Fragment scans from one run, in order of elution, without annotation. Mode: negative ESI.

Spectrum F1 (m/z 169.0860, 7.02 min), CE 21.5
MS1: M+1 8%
50.915/87  125.096/1000  135.021/99  143.167/116  169.086/343

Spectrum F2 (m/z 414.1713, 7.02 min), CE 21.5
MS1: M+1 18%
64.075/107  99.924/539  115.919/223  144.922/506  369.173/1000

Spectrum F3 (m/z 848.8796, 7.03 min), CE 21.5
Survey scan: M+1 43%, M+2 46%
100.932/146  115.919/506  116.919/34  116.927/38  158.974/1000  159.975/27  160.978/26  178.890/25  263.937/28  404.285/28

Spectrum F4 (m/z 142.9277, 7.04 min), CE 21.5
52.497/33  61.868/33  65.609/35  70.722/69  70.726/181  74.519/37  78.768/41  98.938/324  113.925/1000

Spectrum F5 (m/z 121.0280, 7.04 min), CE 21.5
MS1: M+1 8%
70.475/270  81.432/42  86.567/33  121.028/1000

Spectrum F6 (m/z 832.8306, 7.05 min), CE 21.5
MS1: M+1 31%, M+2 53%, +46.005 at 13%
97.059/48  100.932/188  115.919/704  144.922/1000  219.127/91  772.511/94

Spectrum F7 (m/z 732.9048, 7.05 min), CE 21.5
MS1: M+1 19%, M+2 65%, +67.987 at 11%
142.902/874  233.814/920  242.151/1000  320.126/958

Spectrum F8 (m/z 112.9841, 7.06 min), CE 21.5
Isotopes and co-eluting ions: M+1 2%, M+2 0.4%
68.994/1000  70.868/17  112.984/111

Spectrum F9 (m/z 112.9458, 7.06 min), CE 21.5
68.994/1000

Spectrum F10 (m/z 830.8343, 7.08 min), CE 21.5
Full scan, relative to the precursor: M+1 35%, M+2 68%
84.905/40  100.932/281  115.919/771  142.928/42  144.922/1000  233.809/35  418.904/38  770.508/61

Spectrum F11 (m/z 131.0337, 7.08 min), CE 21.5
87.044/210  99.924/673  113.925/1000  131.033/151

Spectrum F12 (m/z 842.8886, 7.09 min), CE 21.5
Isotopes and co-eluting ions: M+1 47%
70.959/86  70.963/49  100.932/171  113.925/32  115.919/489  156.979/67  158.974/1000  159.974/30  279.233/34  782.538/50

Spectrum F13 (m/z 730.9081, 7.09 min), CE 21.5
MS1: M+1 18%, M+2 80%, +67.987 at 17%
55.365/143  57.722/161  58.424/149  70.815/1000

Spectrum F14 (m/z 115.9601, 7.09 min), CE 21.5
99.924/1000  115.959/68

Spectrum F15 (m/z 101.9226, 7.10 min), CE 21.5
99.924/1000  101.923/370

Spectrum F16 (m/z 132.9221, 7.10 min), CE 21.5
100.932/67  115.919/1000  116.919/49  132.922/201

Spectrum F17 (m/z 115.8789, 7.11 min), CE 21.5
99.924/1000  115.878/64

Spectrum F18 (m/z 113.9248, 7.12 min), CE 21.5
68.994/407  69.998/318  73.907/16  97.930/117  113.925/1000

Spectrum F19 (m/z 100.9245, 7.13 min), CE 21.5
52.030/10  100.924/1000

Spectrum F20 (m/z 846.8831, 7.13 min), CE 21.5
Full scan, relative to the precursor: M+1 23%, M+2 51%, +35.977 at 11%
99.924/38  100.932/183  115.919/460  116.927/19  117.917/29  156.980/33  158.974/1000  159.975/45  219.235/54  833.363/26

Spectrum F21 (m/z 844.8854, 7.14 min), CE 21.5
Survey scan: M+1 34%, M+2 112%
99.924/32  100.932/184  115.919/471  116.927/16  156.980/42  158.974/1000  159.975/35  160.972/22  223.020/17  247.884/18

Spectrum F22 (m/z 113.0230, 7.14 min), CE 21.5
68.994/1000  70.483/12

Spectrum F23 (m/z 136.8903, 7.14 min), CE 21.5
93.033/143  93.045/45  107.964/36  129.035/46  136.890/1000

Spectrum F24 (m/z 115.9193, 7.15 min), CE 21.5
99.924/101  115.919/1000

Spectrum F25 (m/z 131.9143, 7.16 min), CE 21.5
70.959/62  82.016/12  99.924/217  100.932/58  115.919/1000

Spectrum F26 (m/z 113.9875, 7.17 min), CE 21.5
68.994/1000  69.998/938  97.930/411  113.987/152

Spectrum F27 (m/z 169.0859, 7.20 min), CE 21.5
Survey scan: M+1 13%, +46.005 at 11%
125.096/1000  134.892/96  138.909/105  160.845/103  169.086/545

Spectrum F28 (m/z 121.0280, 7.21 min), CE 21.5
70.375/155  70.379/158  72.763/37  95.158/34  121.028/1000

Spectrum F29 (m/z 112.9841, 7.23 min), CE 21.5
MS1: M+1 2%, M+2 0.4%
59.049/11  68.994/1000  70.867/15  112.984/100

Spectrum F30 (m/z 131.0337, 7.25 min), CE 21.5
79.917/66  87.043/230  99.924/597  113.925/1000  117.096/56  131.033/102

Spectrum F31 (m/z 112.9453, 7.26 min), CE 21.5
68.994/1000  70.331/13

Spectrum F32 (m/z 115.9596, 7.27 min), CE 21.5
99.924/1000  115.959/56

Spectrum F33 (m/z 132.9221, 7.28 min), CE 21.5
100.932/68  115.919/1000  116.919/44  116.927/11  132.922/204

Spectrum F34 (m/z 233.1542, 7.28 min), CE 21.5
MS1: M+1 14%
68.979/23  83.049/31  171.127/16  188.941/26  189.185/16  233.154/1000

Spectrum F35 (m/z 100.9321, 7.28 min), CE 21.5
83.929/6  100.932/1000

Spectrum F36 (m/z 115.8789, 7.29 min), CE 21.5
99.924/1000  115.878/65

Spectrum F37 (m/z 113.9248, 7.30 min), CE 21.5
68.994/318  69.998/240  91.871/14  97.930/120  113.925/1000

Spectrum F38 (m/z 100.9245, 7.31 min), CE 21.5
83.929/10  100.924/1000

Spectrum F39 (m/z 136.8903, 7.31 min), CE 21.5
73.098/25  93.033/120  93.045/67  136.890/1000

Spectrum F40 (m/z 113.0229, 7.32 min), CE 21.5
68.932/19  68.936/30  68.994/1000

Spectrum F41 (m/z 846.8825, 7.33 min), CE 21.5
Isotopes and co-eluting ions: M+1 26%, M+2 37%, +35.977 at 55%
100.932/205  115.919/524  158.974/1000  159.976/40  236.289/43  587.052/45  701.875/47

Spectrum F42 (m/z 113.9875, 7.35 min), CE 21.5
68.994/1000  69.998/943  97.930/320  113.988/145

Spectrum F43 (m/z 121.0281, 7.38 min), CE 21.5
63.560/31  71.137/129  71.141/73  94.495/33  121.028/1000

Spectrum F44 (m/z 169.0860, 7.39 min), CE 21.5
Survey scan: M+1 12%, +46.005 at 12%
71.049/110  125.096/1000  169.085/274

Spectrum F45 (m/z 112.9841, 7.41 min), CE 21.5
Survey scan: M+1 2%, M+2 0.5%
68.994/1000  70.578/18  112.984/106

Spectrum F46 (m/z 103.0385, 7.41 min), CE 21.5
57.033/665  99.924/185  100.924/1000  103.039/266

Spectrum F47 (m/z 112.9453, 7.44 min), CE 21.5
68.994/1000

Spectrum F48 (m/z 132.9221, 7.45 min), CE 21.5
100.932/76  115.919/1000  116.919/39  116.927/10  132.922/204

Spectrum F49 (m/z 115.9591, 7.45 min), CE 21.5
70.762/97  99.924/1000  115.959/45

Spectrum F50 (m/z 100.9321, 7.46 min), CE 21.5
83.929/7  100.932/1000

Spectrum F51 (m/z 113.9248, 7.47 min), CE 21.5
68.994/292  69.959/149  69.998/262  97.930/117  113.925/1000

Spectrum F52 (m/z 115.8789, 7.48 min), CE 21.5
99.924/1000  115.878/73

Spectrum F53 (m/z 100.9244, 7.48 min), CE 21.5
99.924/402  100.897/9  100.903/11  100.924/525  100.932/1000

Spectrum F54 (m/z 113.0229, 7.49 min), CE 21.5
68.994/1000

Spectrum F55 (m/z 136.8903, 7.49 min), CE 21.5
69.964/186  69.968/113  93.033/114  93.044/44  136.890/1000

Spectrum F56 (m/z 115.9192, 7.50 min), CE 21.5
99.924/99  115.919/1000

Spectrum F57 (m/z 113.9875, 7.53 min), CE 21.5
68.994/1000  69.998/760  78.064/40  97.930/417  103.953/40  108.951/47  113.988/226

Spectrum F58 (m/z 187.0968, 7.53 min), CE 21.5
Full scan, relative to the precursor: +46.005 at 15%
97.930/69  98.938/93  113.925/294  115.919/134  125.096/364  142.897/101  142.928/86  158.892/120  159.893/104  187.097/1000

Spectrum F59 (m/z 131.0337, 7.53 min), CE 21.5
68.991/53  87.044/174  98.937/75  99.924/790  111.992/62  113.925/1000

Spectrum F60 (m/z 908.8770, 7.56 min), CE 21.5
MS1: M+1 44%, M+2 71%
100.932/178  115.919/520  116.919/43  158.974/1000  250.724/40  371.650/37

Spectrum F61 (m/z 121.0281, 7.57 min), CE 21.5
58.922/33  64.929/33  88.940/33  121.028/1000

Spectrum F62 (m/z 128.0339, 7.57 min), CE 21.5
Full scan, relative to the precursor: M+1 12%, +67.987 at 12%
58.078/163  70.993/1000  89.966/180  128.034/859

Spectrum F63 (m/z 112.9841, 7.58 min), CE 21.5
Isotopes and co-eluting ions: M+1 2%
68.994/1000  112.984/104

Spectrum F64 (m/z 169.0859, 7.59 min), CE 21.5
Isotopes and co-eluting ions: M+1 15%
60.062/96  71.049/106  125.060/123  125.096/1000  169.086/399

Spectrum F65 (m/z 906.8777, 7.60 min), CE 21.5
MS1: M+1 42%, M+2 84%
99.924/28  100.932/156  113.925/30  115.919/495  156.980/47  158.974/1000  159.976/41  570.423/31  596.075/34  857.546/30

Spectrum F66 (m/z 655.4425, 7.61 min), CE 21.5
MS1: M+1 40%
173.081/57  173.953/45  302.785/50  417.213/69  485.348/107  499.366/105  534.492/51  655.446/1000

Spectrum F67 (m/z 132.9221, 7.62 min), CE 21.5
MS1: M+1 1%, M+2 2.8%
100.932/74  115.919/1000  116.919/39  132.922/222

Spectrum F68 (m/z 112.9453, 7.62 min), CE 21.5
68.994/1000

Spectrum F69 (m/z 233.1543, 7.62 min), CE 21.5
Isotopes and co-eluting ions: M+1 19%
70.132/37  70.136/125  81.383/17  81.680/14  81.863/15  119.963/14  135.365/15  159.670/15  180.033/14  233.154/1000

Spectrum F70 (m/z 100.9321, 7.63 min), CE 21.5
99.924/426  100.898/6  100.924/551  100.932/1000

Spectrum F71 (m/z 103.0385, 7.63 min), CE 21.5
57.033/729  59.049/222  99.924/202  100.924/1000  103.038/246

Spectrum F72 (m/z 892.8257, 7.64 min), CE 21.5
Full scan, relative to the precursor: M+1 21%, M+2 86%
72.028/52  100.932/309  113.925/57  115.919/666  142.859/60  142.928/71  144.922/1000  348.359/62  555.032/79  723.261/65

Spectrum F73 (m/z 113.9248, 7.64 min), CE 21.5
68.994/339  69.998/351  97.930/121  103.852/18  113.925/1000

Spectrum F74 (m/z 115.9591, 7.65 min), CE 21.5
99.924/1000  115.957/49

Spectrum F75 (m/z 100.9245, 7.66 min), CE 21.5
69.960/109  100.924/1000

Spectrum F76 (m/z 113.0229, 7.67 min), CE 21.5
68.994/1000

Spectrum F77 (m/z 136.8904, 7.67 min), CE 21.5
69.967/363  93.033/103  93.045/58  136.890/1000

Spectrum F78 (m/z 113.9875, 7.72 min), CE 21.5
62.991/37  68.994/1000  69.910/33  69.998/864  97.930/296  113.988/152

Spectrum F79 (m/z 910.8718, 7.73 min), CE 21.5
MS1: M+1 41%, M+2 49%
99.924/43  100.932/157  115.919/485  116.927/26  129.880/23  158.974/1000  159.975/36  160.973/41  876.601/23  877.433/24

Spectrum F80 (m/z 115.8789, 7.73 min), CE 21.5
99.924/1000  115.876/49

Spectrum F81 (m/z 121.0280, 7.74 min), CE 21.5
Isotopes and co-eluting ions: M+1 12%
70.587/252  121.028/1000

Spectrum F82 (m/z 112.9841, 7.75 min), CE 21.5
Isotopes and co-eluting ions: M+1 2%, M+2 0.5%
68.994/1000  112.984/106

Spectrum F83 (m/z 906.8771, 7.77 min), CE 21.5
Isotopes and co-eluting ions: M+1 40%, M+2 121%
100.932/207  113.925/29  115.919/466  156.980/60  158.974/1000  159.975/17  176.876/16  180.851/15  396.283/15  413.861/15

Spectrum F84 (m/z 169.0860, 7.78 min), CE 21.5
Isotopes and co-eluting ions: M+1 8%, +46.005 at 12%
63.819/81  69.181/83  71.135/116  71.139/262  71.143/91  112.794/69  125.096/1000  169.086/314

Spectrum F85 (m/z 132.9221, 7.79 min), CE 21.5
100.932/56  115.919/1000  116.920/42  132.922/193

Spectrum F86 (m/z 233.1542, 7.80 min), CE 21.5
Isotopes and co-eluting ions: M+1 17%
51.045/14  72.925/16  83.094/17  129.886/17  233.154/1000

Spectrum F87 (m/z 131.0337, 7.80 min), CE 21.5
85.064/82  87.043/159  99.924/619  103.013/66  113.925/1000  131.034/117

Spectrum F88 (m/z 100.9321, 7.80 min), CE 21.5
99.924/417  100.898/6  100.924/551  100.932/1000  101.023/9

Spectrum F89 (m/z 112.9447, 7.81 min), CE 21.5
68.994/1000

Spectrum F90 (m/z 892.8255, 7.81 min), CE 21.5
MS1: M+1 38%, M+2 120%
71.083/126  94.002/32  100.932/302  113.925/34  115.919/792  142.927/65  144.922/1000  264.722/31  680.662/33  712.360/33

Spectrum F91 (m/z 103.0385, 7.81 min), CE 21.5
57.033/596  99.924/254  100.924/1000  103.038/373

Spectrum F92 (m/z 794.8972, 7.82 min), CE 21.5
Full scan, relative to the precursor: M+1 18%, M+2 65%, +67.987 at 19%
64.076/484  122.047/424  279.233/1000  307.230/465

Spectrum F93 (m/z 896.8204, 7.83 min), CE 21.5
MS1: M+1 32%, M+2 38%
63.044/34  100.932/257  115.919/850  142.927/56  144.922/1000  265.015/44  472.884/42  754.816/47

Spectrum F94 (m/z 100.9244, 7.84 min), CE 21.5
69.959/105  100.924/1000

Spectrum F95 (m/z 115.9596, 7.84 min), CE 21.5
70.011/214  99.924/1000  115.960/62

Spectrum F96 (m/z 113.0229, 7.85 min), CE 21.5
68.994/1000

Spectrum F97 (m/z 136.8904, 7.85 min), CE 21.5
71.104/108  75.033/27  93.033/109  93.044/55  131.013/35  136.890/1000

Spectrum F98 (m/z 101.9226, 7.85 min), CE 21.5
99.924/1000  101.923/373

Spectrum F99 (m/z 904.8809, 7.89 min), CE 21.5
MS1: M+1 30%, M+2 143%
100.932/155  113.925/51  115.919/487  156.980/96  158.974/1000  329.714/32  453.346/34  570.201/34  580.726/32  606.365/34

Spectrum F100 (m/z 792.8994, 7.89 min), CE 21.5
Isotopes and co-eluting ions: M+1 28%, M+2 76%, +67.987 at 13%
63.978/355  176.898/370  211.971/342  247.171/644  277.217/1000  302.675/355  315.367/301  732.454/487

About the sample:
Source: Solanum lycopersicum
Mass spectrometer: Thermo Q Exactive Plus Orbitrap
Study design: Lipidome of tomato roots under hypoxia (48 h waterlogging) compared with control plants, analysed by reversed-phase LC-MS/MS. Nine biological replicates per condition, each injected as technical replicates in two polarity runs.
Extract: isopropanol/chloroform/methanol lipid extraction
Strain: Moneymaker
Material: roots
Treatment: hypoxia (48 h waterlogging)
Method: C30 reversed phase, negative mode
Study: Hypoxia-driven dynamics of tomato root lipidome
